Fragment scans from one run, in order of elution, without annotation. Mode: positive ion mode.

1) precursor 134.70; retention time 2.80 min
strong (>30%): 58.9536 58.9875 62.9901 74.9787 81.9896 82.9915
medium (5-30%): 50.9721 75.9808 84.9612 101.9995 102.9669 104.9655 121.9409 123.9412

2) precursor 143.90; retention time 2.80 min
strong (>30%): 103.0046
medium (5-30%): 68.9810 79.0191 87.9806 100.9887 101.9932
weak (<5%): 58.9859 61.0097 84.0819 88.9798 96.0772 104.0070 119.0033 124.9413

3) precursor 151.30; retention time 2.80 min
strong (>30%): 74.9293 104.0052
medium (5-30%): 79.0204 87.9767 88.9797 89.9796 101.9902 102.9683 102.9867 103.9400 105.0020 105.9437 106.0052 130.9507

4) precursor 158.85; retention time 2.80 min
strong (>30%): 79.0207 84.9592
medium (5-30%): 56.9637 61.0098 63.9967 72.0795 76.9263 80.9468 119.9161 121.9428 148.9587
weak (<5%): 58.9533 82.9431 82.9973

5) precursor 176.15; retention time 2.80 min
strong (>30%): 101.0013 101.9478
medium (5-30%): 55.0536 70.0645 71.9522 80.9723 83.0468 98.9815 101.0570 101.9991 117.0195 149.0176 155.0673 173.0787

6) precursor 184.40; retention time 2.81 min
strong (>30%): 117.0203 170.1168 174.0049
medium (5-30%): 100.9991 101.9501 101.9980 102.9675 102.9977 103.9366 108.0283 119.0033 130.9501 175.0069 179.0011

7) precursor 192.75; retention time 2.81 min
strong (>30%): 100.0746 170.1143 189.9811
medium (5-30%): 56.0493 56.9635 70.0632 103.9227 114.0883 118.9447 119.9183 174.0072 175.0041 176.0011 188.1248

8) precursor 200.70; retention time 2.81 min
strong (>30%): 69.0696 100.9888 103.9236 112.8936 118.9456
medium (5-30%): 55.0539 100.0720 101.9965 102.9401 114.8917 117.0207 120.9470 179.0018 197.0626

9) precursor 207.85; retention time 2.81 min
strong (>30%): 80.9483 82.9420 101.0000 103.0035 127.0022 130.9611 146.9969 161.0125 174.0039 193.9741 196.0608
medium (5-30%): 100.0775 127.9970 205.0514

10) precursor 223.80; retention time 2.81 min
strong (>30%): 103.0055 146.9945
medium (5-30%): 87.9815 100.9892 104.0064 105.0023 147.9954 148.9912
weak (<5%): 79.0204 101.9956

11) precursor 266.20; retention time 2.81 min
strong (>30%): 101.9493 179.9616
medium (5-30%): 80.9469 96.9197 107.9642 112.8945 117.0205 118.9461 119.0168 165.9568 180.9807 181.9844 196.9709 218.0350

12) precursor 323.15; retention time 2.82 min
strong (>30%): 101.9488 112.8942 152.9425 162.9716 163.9840 179.9617 182.9603 218.0313 234.0107 240.0249 255.9985 309.1999
medium (5-30%): 241.9984 260.9722

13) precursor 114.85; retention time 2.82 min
strong (>30%): 58.0652 60.0811 62.9895 74.9823 81.9896 84.9586
medium (5-30%): 73.9743 78.0117 82.9912 85.9649 90.0056 101.9974 102.9693 104.1061

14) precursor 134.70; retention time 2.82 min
strong (>30%): 50.9711 58.9527 58.9874 62.9894 74.9792 81.9900 82.9919 121.9419
medium (5-30%): 60.9493 75.9797 85.9637 91.0024 102.9689 103.9928

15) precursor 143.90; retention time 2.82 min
strong (>30%): 87.9820 103.0060
medium (5-30%): 58.9872 68.9818 79.0203 100.9903 101.9954 104.0057
weak (<5%): 56.0499 96.0770 105.0019 124.9399 125.9335 130.9500

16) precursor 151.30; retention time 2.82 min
strong (>30%): 74.9298 104.0050 105.0014
medium (5-30%): 56.0495 79.0182 84.9576 88.9836 89.9783 101.9890 102.9852 103.0015 108.0270 130.9494 144.9690

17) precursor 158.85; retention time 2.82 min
strong (>30%): 63.9967 79.0198 84.9587
medium (5-30%): 56.9640 61.0108 72.0789 74.9294 76.9260 80.9453 81.0181 119.9152 123.9375 146.9405 155.1115

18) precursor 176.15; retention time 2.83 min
strong (>30%): 101.0031 101.9494
medium (5-30%): 55.9577 70.0641 71.9499 98.9728 101.9964
weak (<5%): 55.0538 60.0555 96.9213 117.0197 164.9409 173.0811 174.0101

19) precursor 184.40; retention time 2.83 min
strong (>30%): 101.9484 174.0050
medium (5-30%): 71.9524 79.0206 84.9576 101.9969 102.9679 103.9393 108.0287 117.0197 119.0003 130.9524 170.1133 175.0051

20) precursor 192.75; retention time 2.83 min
strong (>30%): 100.0751 170.1157 174.0056 188.1263 189.9834
medium (5-30%): 56.0490 70.0655 79.0204 103.9226 114.0913 118.9441 119.9173 175.0058 176.0072

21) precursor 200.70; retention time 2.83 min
strong (>30%): 69.0699 103.9228 118.9460
medium (5-30%): 55.0537 100.0747 100.9878 101.9476 101.9959 111.1146 112.8940 114.8913 120.9496 174.0043 180.9557

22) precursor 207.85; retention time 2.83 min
strong (>30%): 70.0637 80.9474 100.0819 101.0012 103.0040 127.0043 130.9619 174.0056 175.0105 176.0125 180.0719 189.9828 193.9489 196.0649

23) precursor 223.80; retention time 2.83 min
strong (>30%): 103.0055 146.9946
medium (5-30%): 79.0210 87.9820 100.9897 104.0064 105.0024 147.9953 148.9923
weak (<5%): 101.9954 220.0385

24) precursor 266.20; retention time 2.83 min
strong (>30%): 101.9493 117.0204 179.9614
medium (5-30%): 107.9652 118.9462 119.0168 165.9583 180.9814 182.9747 218.0325
weak (<5%): 80.9472 101.9967 118.0217 164.9369

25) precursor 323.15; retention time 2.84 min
strong (>30%): 152.9429 162.9714 163.9846 179.9616 218.0319 234.0115 240.0246 255.9989
medium (5-30%): 101.9491 112.8940 182.9607 260.9744 296.0435 309.1997

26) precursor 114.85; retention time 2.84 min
strong (>30%): 58.0648 60.0807 62.9894 74.9819 81.9903 84.9586 102.9693 104.1067
medium (5-30%): 73.9736 78.0125 82.9908 85.9629 90.0052 101.9972

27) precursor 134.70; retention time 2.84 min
strong (>30%): 58.9872 62.9893 74.9771 81.9898 82.9912
medium (5-30%): 50.9717 58.9525 73.9740 84.9590 85.9622 86.9541 101.9963 102.9681 121.9423

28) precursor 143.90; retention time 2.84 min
strong (>30%): 87.9808 103.0054
medium (5-30%): 58.9864 68.9811 79.0203 81.0517 84.0809 88.9868 100.9895 101.9977 102.9681 104.0051 125.9370 130.9532

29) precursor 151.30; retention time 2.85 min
strong (>30%): 56.0493 74.9296 84.9589 89.9790 102.9678 103.9391 104.0059 105.0007 108.0286 130.9512
medium (5-30%): 79.0199 100.9891 132.9464 144.9648

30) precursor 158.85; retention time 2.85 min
strong (>30%): 56.9646 63.9961 79.0199 84.9584 119.9172
medium (5-30%): 55.9562 56.0486 61.0104 70.0631 76.9272 80.9472 120.9253 130.9529 146.9419

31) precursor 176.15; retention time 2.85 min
strong (>30%): 101.0014 101.9485
medium (5-30%): 70.0645 71.9520 98.9774 101.9971 103.9385 108.0268 117.0188 130.9537 174.0061
weak (<5%): 55.9573 118.9992 173.0759

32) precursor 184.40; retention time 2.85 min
strong (>30%): 174.0053
medium (5-30%): 79.0206 84.9592 100.0735 100.9896 101.9974 102.9685 103.9395 108.0278 119.0009 130.9513 170.1150 175.0061 181.9510

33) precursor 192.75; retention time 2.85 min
strong (>30%): 100.0747 174.0030 176.0012 189.9829
medium (5-30%): 56.0498 70.0644 79.0201 114.0896 119.9174 130.9505 152.0359 170.1151 175.0042 188.1258

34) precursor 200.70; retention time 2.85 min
strong (>30%): 69.0691 197.0651
medium (5-30%): 55.0530 70.0666 100.0735 100.9885 101.0751 101.9935 103.9236 111.1153 117.0221 118.9447 174.0053 198.0583

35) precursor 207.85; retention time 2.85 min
strong (>30%): 100.0746 149.0198 174.0036 194.0903 196.0580
medium (5-30%): 108.0283 114.0907 152.0364 159.9895 187.9785 188.0185 189.9759 193.9503 195.0935

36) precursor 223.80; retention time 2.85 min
strong (>30%): 103.0049 146.9941 220.0404
medium (5-30%): 87.9815 100.9886 104.0056 105.0026 148.9896 219.0470
weak (<5%): 79.0215 114.0888 147.9960 196.0630 207.0276

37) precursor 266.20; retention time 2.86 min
strong (>30%): 101.9491 117.0211 179.9603 180.9795 196.0608 218.0323
medium (5-30%): 100.0745 118.9455 165.9595 174.0068 189.9807 219.0302 220.0282 234.0106

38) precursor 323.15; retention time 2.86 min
strong (>30%): 196.0616 218.0314 234.0091
medium (5-30%): 114.0895 179.9618 189.9833 219.0335 220.0296 235.0091 236.0052 240.0248 256.0001 296.0443 309.1996

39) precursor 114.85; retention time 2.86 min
strong (>30%): 58.0649 60.0818 62.9900 70.0645 81.9893
medium (5-30%): 59.0718 73.9743 74.9814 82.9922 84.9570 90.0060 101.9988 102.9678 104.1057

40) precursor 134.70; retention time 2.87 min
strong (>30%): 58.9879 62.9905 82.9924
medium (5-30%): 50.9718 74.9800 75.9805 81.9903 84.9577 86.9562 90.0051 91.0026 100.0749 101.9931 119.9157

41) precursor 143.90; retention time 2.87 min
strong (>30%): 56.0494 58.9873 102.9686 103.0036 130.9511
medium (5-30%): 84.0800 87.9798 96.0796 100.9905 103.9753 104.0051 108.0257 118.9971 128.1047

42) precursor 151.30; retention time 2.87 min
strong (>30%): 84.9566 102.9680 103.9391 108.0277 130.9487
medium (5-30%): 56.0486 84.0446 100.9861 104.9471 109.0286 119.0012 131.9516 132.9488 144.9685

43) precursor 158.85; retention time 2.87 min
strong (>30%): 56.9636 63.9967 79.0202 84.9587 119.9167 146.9404
medium (5-30%): 55.9558 56.0494 70.0652 100.0742 116.9647 118.9457 120.9265 121.9139

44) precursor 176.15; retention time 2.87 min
strong (>30%): 101.0010
medium (5-30%): 55.0527 70.0646 101.9491 101.9987 114.0899 174.0046
weak (<5%): 80.9726 85.9674 100.0757 102.9992 116.0656 117.0183 163.9801

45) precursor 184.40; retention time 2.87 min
strong (>30%): 174.0058
medium (5-30%): 56.0493 79.0199 84.9583 100.0742 100.9892 102.9674 103.9390 108.0276 119.0011 130.9508 170.1146 175.0059 181.9521

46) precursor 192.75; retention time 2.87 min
strong (>30%): 100.0749
medium (5-30%): 56.0492 70.0642 79.0209 87.0671 114.0898 119.9176 152.0367 170.1155 174.0050 175.0062 176.0020 188.1248 189.9826

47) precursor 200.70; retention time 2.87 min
strong (>30%): 100.0743 101.0779 197.0647 198.0574
medium (5-30%): 56.0485 69.0689 70.0653 71.0680 100.9886 114.0906 115.0909 174.0053 175.9991 179.0010

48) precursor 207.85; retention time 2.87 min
strong (>30%): 174.0041 196.0622
medium (5-30%): 70.0641 100.0744 108.0277 114.0887 130.9561 152.0327 159.9903 175.0022 176.0002 188.0182 189.9817 197.0635

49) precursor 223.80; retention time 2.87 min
strong (>30%): 103.0052 146.9940 220.0411
medium (5-30%): 87.9813 100.9882 104.0059 105.0026 147.9950 148.9894 219.0477
weak (<5%): 79.0189 101.9962 114.0900

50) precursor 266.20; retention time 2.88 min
strong (>30%): 101.9492 179.9615
medium (5-30%): 117.0203 180.9788 196.0611
weak (<5%): 100.0758 101.9970 118.9459 119.0180 164.9385 182.9796 189.9827 196.9589 218.0359

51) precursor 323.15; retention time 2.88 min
strong (>30%): 179.9622 196.0619 234.0090
medium (5-30%): 101.9491 114.0907 152.9428 162.9721 163.9850 218.0316 219.0324 235.0122 236.0057 240.0253 296.0423

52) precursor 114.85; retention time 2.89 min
strong (>30%): 58.0647 60.0814 62.9897 74.9814 81.9903
medium (5-30%): 73.9753 82.9910 84.9591 85.9663 86.9747 90.0054 101.9970 102.9692 104.1088

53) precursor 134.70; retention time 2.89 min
strong (>30%): 58.9876 62.9896 81.9898 82.9905
medium (5-30%): 50.9714 73.9742 74.9773 75.9805 83.9921 84.9588 85.9604 90.0068 101.9955 102.9696

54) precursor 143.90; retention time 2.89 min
strong (>30%): 58.9876 87.9846 100.0755 100.9896 102.0017 103.0050 104.0032 130.9529
medium (5-30%): 55.0543 74.9838 79.0202 104.9470 104.9653 120.0017

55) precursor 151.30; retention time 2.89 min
strong (>30%): 84.9598 93.0307 102.9704 103.9378 104.0087 105.0021 108.0257 110.0358 118.9989 121.0219 130.9501 131.9573 145.9765 149.0233

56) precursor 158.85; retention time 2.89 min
strong (>30%): 63.9977 79.0205
medium (5-30%): 56.0494 56.9645 61.0101 70.0648 84.9584 100.0746 119.9169 120.9241
weak (<5%): 62.0163 81.0150 146.9419 155.1191

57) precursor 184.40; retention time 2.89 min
strong (>30%): 174.0058
medium (5-30%): 56.0506 79.0209 84.9590 100.0747 101.9968 102.9699 103.9416 108.0292 119.0002 130.9517 170.1163 175.0077 181.9521

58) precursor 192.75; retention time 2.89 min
strong (>30%): 100.0750 189.9840
medium (5-30%): 56.0499 70.0649 79.0211 87.0666 114.0902 119.9174 152.0363 170.1163 174.0065 175.0058 176.0033 188.1251

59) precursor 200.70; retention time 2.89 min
strong (>30%): 100.0762 101.0776 103.9224 118.9444 197.0641 198.0575
medium (5-30%): 56.0471 70.0633 72.0806 84.0796 100.9900 114.0899 117.0192 198.1464

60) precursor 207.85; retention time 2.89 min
strong (>30%): 100.0724 130.9548 174.0054 196.0625
medium (5-30%): 70.0630 108.0276 114.0898 124.0232 152.0327 159.9883 175.0025 188.0122 198.0627 204.0996

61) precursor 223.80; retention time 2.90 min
strong (>30%): 103.0057 146.9951
medium (5-30%): 79.0207 87.9821 100.9891 104.0059 105.0030 147.9957 148.9920 220.0407
weak (<5%): 101.9955

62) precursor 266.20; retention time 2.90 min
strong (>30%): 101.9496 117.0209 179.9623
medium (5-30%): 107.9661 118.9463 119.0161 165.9579 180.9810 182.9806 196.9636 218.0422
weak (<5%): 101.9953 118.0210 240.0235

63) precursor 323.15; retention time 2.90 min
strong (>30%): 179.9627 218.0329 234.0105 240.0262
medium (5-30%): 101.9492 152.9439 154.9403 162.9721 163.9846 220.0287 241.0282 255.9992 296.0453 309.1998

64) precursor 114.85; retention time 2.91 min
strong (>30%): 58.0653 62.9894 73.9736 74.9817 81.9900
medium (5-30%): 60.0806 78.0130 82.9921 84.9586 85.9663 86.9735 101.9985 102.9693 104.1058

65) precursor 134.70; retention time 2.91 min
strong (>30%): 50.9718 58.9877 62.9896 74.9764 82.9907
medium (5-30%): 73.9733 75.9814 81.9896 84.9594 85.9671 90.0047 101.9963 102.9684 102.9975

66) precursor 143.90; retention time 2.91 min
strong (>30%): 103.0060
medium (5-30%): 56.0503 58.9868 68.9822 72.0789 79.0211 83.9936 84.0801 87.9808 100.9894 102.9704 104.0089
weak (<5%): 100.0763 101.9915

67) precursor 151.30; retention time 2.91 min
strong (>30%): 56.0492 74.9286 79.0208 84.9582 86.9567 102.9684 103.9398 104.0053 105.0023 108.0292 130.9519 144.9648
medium (5-30%): 100.9853 146.9704

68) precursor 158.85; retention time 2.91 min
strong (>30%): 63.9969 79.0208 119.9172
medium (5-30%): 56.0493 56.9643 61.0108 80.9464 82.9420 84.9585 100.0736 116.9673 120.9265 130.9551 146.9404

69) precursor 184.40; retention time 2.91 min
strong (>30%): 174.0051
medium (5-30%): 56.0493 79.0206 84.9587 100.0752 102.9681 103.9402 108.0288 119.0004 130.9517 170.1164 175.0058 179.0018 181.9535

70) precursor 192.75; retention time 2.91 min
strong (>30%): 100.0755 170.1144 174.0023 176.0028 189.9849
medium (5-30%): 56.0501 56.9651 70.0645 79.0206 114.0894 119.9171 146.9390 175.0063 188.1287

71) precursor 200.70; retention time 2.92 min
strong (>30%): 72.0801 100.0749 100.9888 101.0784 114.0894 174.0075 185.1651 197.0648 198.0583
medium (5-30%): 79.0189 101.9989 117.0200 119.9155 191.9800

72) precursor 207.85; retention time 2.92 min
strong (>30%): 100.0741 130.9590 159.9910 174.0049 188.0196 196.0608
medium (5-30%): 70.0658 108.0266 114.0915 119.9139 175.0078 187.9779 193.9492 198.0561

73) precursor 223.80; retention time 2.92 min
strong (>30%): 103.0055 146.9951
medium (5-30%): 87.9818 100.9902 104.0066 105.0024 147.9955 148.9919
weak (<5%): 79.0200 101.9952 220.0398

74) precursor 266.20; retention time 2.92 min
strong (>30%): 101.9489 117.0199 179.9626
medium (5-30%): 107.9656 118.9461 119.0184 165.9571 180.9798 182.9794 218.0459
weak (<5%): 101.9980 118.0207 196.9593 240.0253

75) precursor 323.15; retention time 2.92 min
strong (>30%): 179.9620 218.0323 234.0113 240.0260
medium (5-30%): 101.9489 152.9430 154.9403 162.9718 163.9848 219.0320 241.0274 242.0053 255.9993 296.0436

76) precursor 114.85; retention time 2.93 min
strong (>30%): 58.0651 60.0807 62.9893 74.9813 81.9902
medium (5-30%): 73.9744 78.0126 82.9930 84.9584 85.9626 90.0043 101.9983 102.9693 104.1063

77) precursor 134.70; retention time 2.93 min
strong (>30%): 58.9881 62.9901 82.9912
medium (5-30%): 50.9715 73.9747 74.9787 75.9790 81.9904 84.9578 85.9585 86.9553 91.0047 101.9979 102.9673

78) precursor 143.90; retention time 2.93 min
strong (>30%): 103.0049
medium (5-30%): 56.0494 58.0653 58.9867 68.9807 70.0658 79.0198 84.0430 84.0804 87.9797 87.9876 100.9895 101.9952 141.1328

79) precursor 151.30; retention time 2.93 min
strong (>30%): 56.0504 74.9295 79.0186 84.9575 102.9684 102.9905 103.9408 104.0050 105.0018 108.0261 118.9992 130.9490 131.9503 144.9652

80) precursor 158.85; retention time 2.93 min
strong (>30%): 63.9975 79.0208 100.0744
medium (5-30%): 56.0484 56.9644 61.0099 62.0177 80.9462 84.9581 119.9183 146.9429
weak (<5%): 70.0644 82.9440 120.9256

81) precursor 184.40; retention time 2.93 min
strong (>30%): 174.0049
medium (5-30%): 56.0491 79.0206 84.9589 100.0734 101.9966 102.9684 108.0285 119.0000 130.9504 170.1151 175.0055 179.0026 181.9531

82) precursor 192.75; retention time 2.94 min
strong (>30%): 100.0750 189.9818
medium (5-30%): 56.0496 56.9648 70.0649 79.0203 114.0896 119.9159 152.0349 170.1146 174.0049 175.0080 176.0015 188.1280

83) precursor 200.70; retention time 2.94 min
strong (>30%): 100.0741 100.9910 101.0784 103.9224 118.9470 191.9830 197.0659 198.0581
medium (5-30%): 70.0642 101.9960 112.8935 115.0940 179.0041 199.0927

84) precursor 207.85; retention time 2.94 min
strong (>30%): 56.0499 100.0753 174.0054 196.0598
medium (5-30%): 70.0637 81.0010 108.0283 114.0886 130.9632 152.0354 159.9876 175.0053 189.9906 195.9515

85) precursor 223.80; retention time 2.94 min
strong (>30%): 103.0056 146.9949
medium (5-30%): 87.9821 100.9900 104.0062 105.0021 147.9958 148.9919
weak (<5%): 79.0208 101.9951 220.0396

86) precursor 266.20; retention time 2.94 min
strong (>30%): 101.9493 179.9618
medium (5-30%): 107.9664 117.0209 118.9466 180.9813 218.0443 240.0238
weak (<5%): 119.0157 164.9398 165.9559 181.9568 182.9780 196.9572

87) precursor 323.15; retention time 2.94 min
strong (>30%): 152.9435 179.9619 218.0318 234.0105 240.0257 255.9997
medium (5-30%): 101.9492 154.9397 162.9719 163.9846 241.0279 242.0042 271.9727 296.0421

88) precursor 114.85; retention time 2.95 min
strong (>30%): 58.0650 60.0806 62.9900 73.9742 74.9813 81.9905 102.9681
medium (5-30%): 61.0106 82.9922 84.9585 86.9726 90.0056 101.9967 104.1065

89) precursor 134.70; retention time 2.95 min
strong (>30%): 50.9722 58.9879 62.9896 82.9908
medium (5-30%): 73.9744 74.9736 74.9811 75.9798 81.9888 84.9578 85.9619 101.9982 102.9667 103.9941

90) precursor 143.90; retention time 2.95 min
strong (>30%): 87.9818 103.0051
medium (5-30%): 56.0498 58.9878 68.9801 79.0185 84.0798 100.9875 101.9928 130.9520 141.1348
weak (<5%): 61.0109 111.0893 123.0929

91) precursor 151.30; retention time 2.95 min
strong (>30%): 56.0500 74.9285 84.9576 102.9676 103.0058 103.9398 105.0028 108.0284 130.9488
medium (5-30%): 79.0184 89.9776 102.9885 104.0046 104.9650

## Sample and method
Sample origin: Brachypodium distachyon
Acquired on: TripleTOF 6600
Study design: The design appears to compare exudates of plants alone with those exposed to the fungus, possibly with a fungal mutant.
Preparation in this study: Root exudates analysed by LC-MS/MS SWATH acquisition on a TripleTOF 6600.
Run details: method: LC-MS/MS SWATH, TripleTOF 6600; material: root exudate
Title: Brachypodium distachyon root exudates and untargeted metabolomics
